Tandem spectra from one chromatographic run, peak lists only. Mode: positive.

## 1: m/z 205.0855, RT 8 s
mass/charge	I
202.943	33
187.069	39
160.941	66
154.971	43
149.017	42
145.004	55
118.080	100
103.002	76
87.038	43
84.991	74

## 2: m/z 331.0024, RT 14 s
mass/charge	I
331.003	95
314.148	26
314.134	7
253.002	67
205.096	13
176.986	27
174.993	18
150.018	8
149.020	26
98.985	100

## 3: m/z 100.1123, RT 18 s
mass/charge	I
100.109	95
83.083	81
58.065	2
55.055	100
53.039	4

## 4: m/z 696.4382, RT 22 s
mass/charge	I
696.432	100
679.402	12
664.234	11
598.864	10
524.735	13
500.695	15
318.922	14
292.881	23
236.913	12
136.939	12

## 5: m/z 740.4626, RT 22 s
mass/charge	I
740.469	100
723.432	18
558.680	12
332.903	8
294.873	14
292.870	14
272.831	8
234.920	12
114.890	8
112.892	9

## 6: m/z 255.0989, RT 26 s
mass/charge	I
240.102	24
239.083	36
227.123	53
212.107	100
199.127	22
182.096	21
172.109	26
167.070	58
156.081	20
112.894	29

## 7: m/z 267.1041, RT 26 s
mass/charge	I
267.106	100
232.089	8
168.959	3
98.978	9

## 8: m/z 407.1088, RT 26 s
mass/charge	I
407.106	100
347.091	36
347.066	12
346.926	12
325.138	18
308.852	68
210.873	33
176.872	4
136.939	11
112.891	3

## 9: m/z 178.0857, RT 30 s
mass/charge	I
178.084	100
160.083	65
150.028	22
132.087	21
122.096	95
120.083	50
117.060	46
107.078	82
106.067	48
105.071	25

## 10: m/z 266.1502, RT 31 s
mass/charge	I
249.168	76
249.154	72
179.077	11
137.065	10
123.012	18
100.079	100

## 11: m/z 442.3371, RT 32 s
mass/charge	I
425.311	100
382.263	5
233.173	11
175.130	17
117.093	19
59.053	12

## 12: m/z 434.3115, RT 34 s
mass/charge	I
434.310	100
417.218	69
283.136	4
282.148	5
136.082	6
135.080	6
121.093	5
120.090	15
119.086	18
59.063	7

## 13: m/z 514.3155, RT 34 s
mass/charge	I
514.313	100
512.678	1
416.211	1
415.209	11
281.139	2
135.079	1
119.085	7
100.113	13
83.086	1
55.056	1

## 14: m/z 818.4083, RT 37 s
mass/charge	I
818.402	27
432.272	2
432.234	55
415.208	100
404.217	9
397.204	3
387.184	22
295.115	4
281.137	7
119.085	11

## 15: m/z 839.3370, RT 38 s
mass/charge	I
839.339	21
464.365	39
463.362	50
453.165	100
451.720	2
425.135	22

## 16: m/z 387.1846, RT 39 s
mass/charge	I
387.190	100
331.128	83
275.067	8
267.134	1
231.077	4
227.044	2
175.014	30
121.065	2
105.069	15
83.051	1

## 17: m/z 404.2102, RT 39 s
mass/charge	I
404.215	11
387.191	100
331.130	66
275.068	7
267.123	2
231.080	4
227.046	2
175.015	20
121.065	4
105.069	6

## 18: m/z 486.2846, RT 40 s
mass/charge	I
387.190	77
331.139	5
331.131	18
175.015	3
105.070	5
100.112	100
83.082	4

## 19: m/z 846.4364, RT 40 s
mass/charge	I
846.430	30
722.667	1
432.236	46
415.210	100
397.200	2
295.119	1
281.151	1
281.128	3
135.081	3
119.087	9

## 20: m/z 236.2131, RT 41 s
mass/charge	I
159.064	1
87.101	61
86.098	100
59.071	2
58.068	8

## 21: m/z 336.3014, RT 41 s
mass/charge	I
235.180	100
102.128	20
86.097	15
60.083	1

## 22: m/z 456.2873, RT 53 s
mass/charge	I
456.284	100
439.364	7
396.245	8
396.119	6
396.062	3
344.942	2
336.199	3
335.935	5
295.197	2
88.113	47

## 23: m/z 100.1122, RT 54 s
mass/charge	I
100.114	78
83.087	82
59.064	1
58.075	3
58.067	3
55.058	100
53.043	3

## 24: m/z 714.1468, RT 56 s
mass/charge	I
714.145	63
672.146	7
654.124	100
610.140	17
595.101	2
592.140	2
537.110	2

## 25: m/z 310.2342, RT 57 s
mass/charge	I
310.231	100
293.205	11
293.172	32
275.177	11
268.140	3
265.176	3
218.098	3
179.093	5
166.103	4
149.021	8

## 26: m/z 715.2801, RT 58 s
mass/charge	I
715.285	9
673.146	3
655.125	59
654.112	2
653.150	2
616.172	100
614.172	4
611.142	8
596.107	2
557.160	4

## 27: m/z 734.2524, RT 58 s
mass/charge	I
734.252	5
674.229	16
674.119	2
654.112	2
638.155	11
616.171	100
594.186	1
594.161	2
557.157	3
521.134	1

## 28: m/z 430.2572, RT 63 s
mass/charge	I
369.913	6
350.326	25
254.986	21
249.882	21
100.116	3
88.112	100

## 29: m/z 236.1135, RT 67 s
mass/charge	I
236.115	56
194.128	19
179.108	8
159.064	100
113.067	25
99.063	3
86.097	24
74.939	5
74.931	3

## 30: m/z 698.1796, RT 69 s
mass/charge	I
698.179	48
656.164	5
638.157	100
594.167	17
579.144	1
521.142	13
498.150	2

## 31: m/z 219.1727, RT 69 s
mass/charge	I
219.175	48
203.144	2
189.125	4
177.047	2
174.107	3
160.032	2
159.032	32
158.996	16
98.976	100
54.988	8

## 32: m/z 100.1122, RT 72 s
mass/charge	I
100.114	93
83.087	72
58.070	5
55.057	100
53.041	3

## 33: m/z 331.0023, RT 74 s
mass/charge	I
314.143	47
254.997	46
176.989	21
174.994	38
150.028	11
98.999	18
98.983	100
92.066	14
91.058	20
91.052	10

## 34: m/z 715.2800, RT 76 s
mass/charge	I
715.270	8
673.138	2
655.175	1
655.129	39
654.126	3
616.174	100
614.230	1
614.174	4
611.142	4
557.158	5

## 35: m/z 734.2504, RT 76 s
mass/charge	I
734.245	7
674.224	17
674.127	2
638.156	14
617.180	1
616.174	100
594.168	3
557.165	2
521.143	2

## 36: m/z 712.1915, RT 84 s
mass/charge	I
712.191	80
670.191	9
670.160	3
652.165	100
652.084	2
616.174	7
608.183	34
607.174	5
593.173	3
593.150	3

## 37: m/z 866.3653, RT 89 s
mass/charge	I
866.362	100
656.165	5
638.154	92
594.167	12
521.137	6

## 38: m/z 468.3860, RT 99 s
mass/charge	I
468.385	100
433.311	11
377.042	10
283.201	30
283.171	93
177.113	18
175.140	4
133.087	22
100.112	3
89.061	19

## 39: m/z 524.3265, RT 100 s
mass/charge	I
524.323	100
465.278	4
465.253	29
405.236	2
363.218	2
361.252	4
321.207	20
184.072	8
183.001	7
98.974	4

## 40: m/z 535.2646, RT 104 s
mass/charge	I
535.267	100
475.310	9
475.012	8
414.953	52
414.922	4
363.178	16
256.970	20
256.954	3
251.050	2
59.062	17

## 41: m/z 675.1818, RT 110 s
mass/charge	I
639.167	2
617.179	54
616.174	35
615.183	100
614.177	8
571.183	4
558.168	2
557.158	3
556.163	4
498.149	2

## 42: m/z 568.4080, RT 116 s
mass/charge	I
568.407	11
510.355	100
508.718	1
492.344	7
327.286	1
184.073	10
104.110	2

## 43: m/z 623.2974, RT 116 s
mass/charge	I
623.298	100
596.517	4
593.226	6
563.268	25
507.261	11
507.239	11
504.208	11
492.337	11
430.169	5
104.108	7

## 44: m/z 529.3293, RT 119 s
mass/charge	I
529.325	100
499.790	5
492.345	14
492.279	2
489.229	2
445.193	3
433.201	2
327.286	3
162.943	2
104.108	10

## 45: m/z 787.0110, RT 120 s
mass/charge	I
787.001	30
727.268	4
727.102	3
727.047	8
725.077	4
617.185	6
533.343	7
532.334	100
473.262	36
104.104	4

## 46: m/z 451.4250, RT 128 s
mass/charge	I
451.419	34
434.188	9
434.153	100
433.177	7
392.289	15
391.301	12
391.231	6
352.322	43
335.303	9
100.114	18

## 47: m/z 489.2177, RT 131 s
mass/charge	I
489.223	64
433.178	3
433.150	59
429.139	4
377.090	100
321.026	53
310.176	7
147.024	9
147.015	3
129.006	3

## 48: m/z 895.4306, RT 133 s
mass/charge	I
892.563	1
657.170	6
656.172	3
639.159	100
638.154	47
616.175	18
595.167	12
594.166	7
522.139	6
521.138	4

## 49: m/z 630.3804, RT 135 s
mass/charge	I
630.376	100
589.397	6
570.181	10
570.162	7
557.145	6
531.269	19
489.346	4
397.203	5
119.087	4
100.113	6

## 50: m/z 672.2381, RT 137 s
mass/charge	I
672.239	100
654.127	29
617.171	33
616.173	61
614.180	59
612.460	10
557.165	16
552.442	33
551.420	8
295.190	15

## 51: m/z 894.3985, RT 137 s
mass/charge	I
894.394	100
656.167	6
638.155	82
594.165	12
521.139	5
498.145	1

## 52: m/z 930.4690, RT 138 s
mass/charge	I
930.461	14
872.416	2
674.226	26
616.173	100
557.164	1

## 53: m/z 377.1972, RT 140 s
mass/charge	I
377.197	29
317.021	8
316.990	2
295.194	5
256.964	100
214.958	3
169.907	1
98.978	3

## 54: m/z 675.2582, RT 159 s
mass/charge	I
675.258	100
617.178	14
616.175	14
615.182	51
614.181	5
571.173	2
558.161	1
557.168	1
556.163	2
555.155	1

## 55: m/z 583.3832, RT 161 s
mass/charge	I
583.384	64
581.507	2
527.182	9
526.183	2
482.174	3
470.117	2
338.025	3
219.174	100
203.145	5
163.114	2

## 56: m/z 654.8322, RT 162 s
mass/charge	I
638.309	100
637.305	66
582.246	32
581.242	34
526.183	7
525.179	10
469.118	2
393.087	3
337.024	3

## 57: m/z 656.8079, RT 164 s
mass/charge	I
656.807	17
640.312	43
639.312	100
638.296	9
637.304	89
616.173	24
584.245	15
583.248	38
581.242	29
525.179	9

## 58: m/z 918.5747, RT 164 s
mass/charge	I
918.578	76
859.011	1
637.302	100
616.174	2
581.242	28
525.178	9
337.024	1
282.281	6

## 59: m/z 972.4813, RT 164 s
mass/charge	I
972.490	16
655.352	3
655.323	5
654.342	18
654.324	22
638.317	11
637.363	2
637.300	100
581.233	19
525.177	3

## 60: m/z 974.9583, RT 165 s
mass/charge	I
974.962	55
871.056	14
659.279	100
637.342	30
637.315	33
637.286	53
617.203	20
617.176	31
616.188	28
581.246	45

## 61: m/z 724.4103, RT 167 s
mass/charge	I
724.409	100
664.252	1
664.194	12
633.201	1
633.165	1
619.183	1
618.167	1
617.173	2
616.166	1
88.113	16

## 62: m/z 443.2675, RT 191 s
mass/charge	I
443.266	44
425.269	2
408.264	2
383.282	4
383.247	28
341.233	2
327.212	2
324.223	2
323.224	100
309.210	45

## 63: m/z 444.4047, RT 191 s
mass/charge	I
444.403	9
427.385	4
427.303	6
384.246	33
324.228	100
323.224	35
315.185	4
310.213	43
309.211	18
100.112	15

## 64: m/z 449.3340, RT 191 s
mass/charge	I
449.339	20
407.260	3
389.258	73
367.281	100
366.122	3
348.193	3
315.223	12
104.992	4
59.073	3
59.062	12

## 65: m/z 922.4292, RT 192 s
mass/charge	I
922.425	100
656.162	5
638.156	76
594.167	11
521.139	6

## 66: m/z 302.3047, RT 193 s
mass/charge	I
302.309	100
285.244	60
229.212	4
163.075	15

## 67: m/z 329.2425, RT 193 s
mass/charge	I
329.243	100
252.997	15
251.023	1
251.013	2
251.001	10
176.987	15
174.992	18
100.989	2
98.985	38

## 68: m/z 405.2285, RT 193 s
mass/charge	I
405.231	100
364.256	6
327.286	19
323.218	12
57.075	2

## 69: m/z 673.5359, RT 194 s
mass/charge	I
673.527	60
638.161	2
614.160	2
613.535	2
613.516	6
613.496	13
389.288	5
389.263	6
367.281	18
329.241	100

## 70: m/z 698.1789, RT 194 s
mass/charge	I
698.176	46
656.159	6
638.156	100
594.166	20
579.148	1
535.164	1
521.137	11
498.148	2

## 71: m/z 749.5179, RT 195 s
mass/charge	I
749.516	69
705.495	6
689.496	100
629.485	52
615.455	9
465.252	29
405.235	7
405.219	4
391.218	5
367.281	4

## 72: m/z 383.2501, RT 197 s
mass/charge	I
383.250	18
341.235	2
323.226	100

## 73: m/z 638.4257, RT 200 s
mass/charge	I
638.427	100
594.176	1
582.283	2
582.269	3
581.283	2
578.211	1
578.153	2
354.194	1
354.186	2
59.063	17

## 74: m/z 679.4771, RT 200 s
mass/charge	I
679.478	100
677.306	1
619.181	55
618.183	13
617.186	5
560.174	1
559.163	1
558.174	1
184.074	2
100.113	21

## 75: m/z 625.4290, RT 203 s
mass/charge	I
625.422	100
565.255	8
565.211	24
563.257	4
527.407	6
527.371	6
521.215	8
208.047	6

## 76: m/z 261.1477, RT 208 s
mass/charge	I
201.064	13
200.055	13
160.032	22
159.036	16
158.996	11
141.042	12
141.005	32
140.005	37
99.981	30
98.976	100

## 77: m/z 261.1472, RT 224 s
mass/charge	I
261.148	11
201.025	19
160.036	28
159.997	23
159.031	18
158.996	19
141.008	12
140.001	16
99.978	23
98.976	100

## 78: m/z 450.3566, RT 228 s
mass/charge	I
433.377	5
433.209	12
415.255	5
391.294	7
347.314	30
149.023	8
89.060	6
60.084	10
60.068	8
59.063	100

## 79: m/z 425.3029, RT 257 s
mass/charge	I
425.305	100
397.306	5
369.241	32
341.253	4
313.177	10
304.959	4
285.188	5
245.154	12
172.984	4
151.145	4

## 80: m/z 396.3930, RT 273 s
mass/charge	I
396.395	70
361.208	3
338.363	6
338.340	36
321.325	2
321.317	5
303.309	2
275.989	3
149.129	2
59.062	100

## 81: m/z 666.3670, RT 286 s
mass/charge	I
666.367	100
621.308	90
565.246	7
509.184	10
453.121	2
433.150	2
335.177	2
279.112	1
271.206	1
223.050	1

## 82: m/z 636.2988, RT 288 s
mass/charge	I
621.324	12
621.295	100
619.296	46
619.270	5
619.234	6
619.196	39
619.170	46
618.180	9
534.987	18
337.159	15

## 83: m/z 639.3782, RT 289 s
mass/charge	I
622.312	100
566.250	24
565.245	4
510.188	26
509.185	10
454.125	6
453.121	4
336.180	4
279.114	3
223.051	3

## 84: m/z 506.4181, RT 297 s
mass/charge	I
506.420	61
471.219	10
386.302	7
116.145	6
88.113	100

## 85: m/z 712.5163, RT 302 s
mass/charge	I
712.517	100
652.199	4
652.145	36
597.473	7
532.757	2
88.114	16

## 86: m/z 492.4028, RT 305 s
mass/charge	I
492.403	67
475.297	33
419.233	13
391.280	6
363.173	32
251.043	6
149.021	5
102.129	100
100.113	8
60.084	4

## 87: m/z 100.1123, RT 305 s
mass/charge	I
100.114	71
83.087	71
58.067	10
55.057	100
54.891	2
53.042	3

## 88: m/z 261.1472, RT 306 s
mass/charge	I
201.047	21
200.966	18
160.040	16
160.006	15
159.034	22
158.993	24
141.007	21
140.006	14
99.979	14
98.977	100

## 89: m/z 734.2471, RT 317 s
mass/charge	I
734.254	10
674.223	18
674.170	2
656.155	1
638.158	20
616.176	100
594.172	4
557.161	3
521.152	1
521.126	1

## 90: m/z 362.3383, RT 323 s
mass/charge	I
362.336	100
327.271	9
327.239	14
241.987	4

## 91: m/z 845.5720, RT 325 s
mass/charge	I
845.568	100
810.055	10
809.505	10
787.531	6
785.479	36
785.461	53
711.563	13
455.308	5
454.347	43
219.172	5

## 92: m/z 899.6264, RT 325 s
mass/charge	I
899.617	100
863.424	5
839.500	21
839.443	9
836.497	5
711.547	2
100.122	2
100.113	3

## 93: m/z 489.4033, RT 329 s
mass/charge	I
489.401	100
472.340	30
317.116	4
59.063	10

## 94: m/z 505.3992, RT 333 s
mass/charge	I
505.398	100
59.063	20

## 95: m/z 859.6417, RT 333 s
mass/charge	I
859.640	45
752.513	1
674.515	1
469.366	18
469.325	5
413.267	100
301.143	2

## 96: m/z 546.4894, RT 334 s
mass/charge	I
546.487	94
469.367	4
447.337	5
100.113	100
83.086	10
55.058	6

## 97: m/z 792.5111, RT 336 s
mass/charge	I
775.544	29
757.523	15
732.424	7
603.524	56
602.520	14
601.501	9
579.541	14
385.275	31
339.291	100
184.077	10

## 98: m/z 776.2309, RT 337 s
mass/charge	I
776.228	100
741.195	18
638.154	21
617.180	93
616.174	19
445.126	18
429.087	17
371.101	31
355.071	33
281.052	16

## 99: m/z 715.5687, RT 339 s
mass/charge	I
715.572	100
697.569	1
616.176	29
614.202	1
600.507	7
574.474	1
557.159	3
184.093	1
184.072	34
125.003	1

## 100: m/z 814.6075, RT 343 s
mass/charge	I
756.549	100
755.475	3
631.469	2
629.534	5
627.538	1
625.514	3
184.072	13

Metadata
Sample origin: Homo sapiens
Study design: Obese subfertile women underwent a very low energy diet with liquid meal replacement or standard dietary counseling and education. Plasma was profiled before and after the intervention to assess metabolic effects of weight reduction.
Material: plasma
Study: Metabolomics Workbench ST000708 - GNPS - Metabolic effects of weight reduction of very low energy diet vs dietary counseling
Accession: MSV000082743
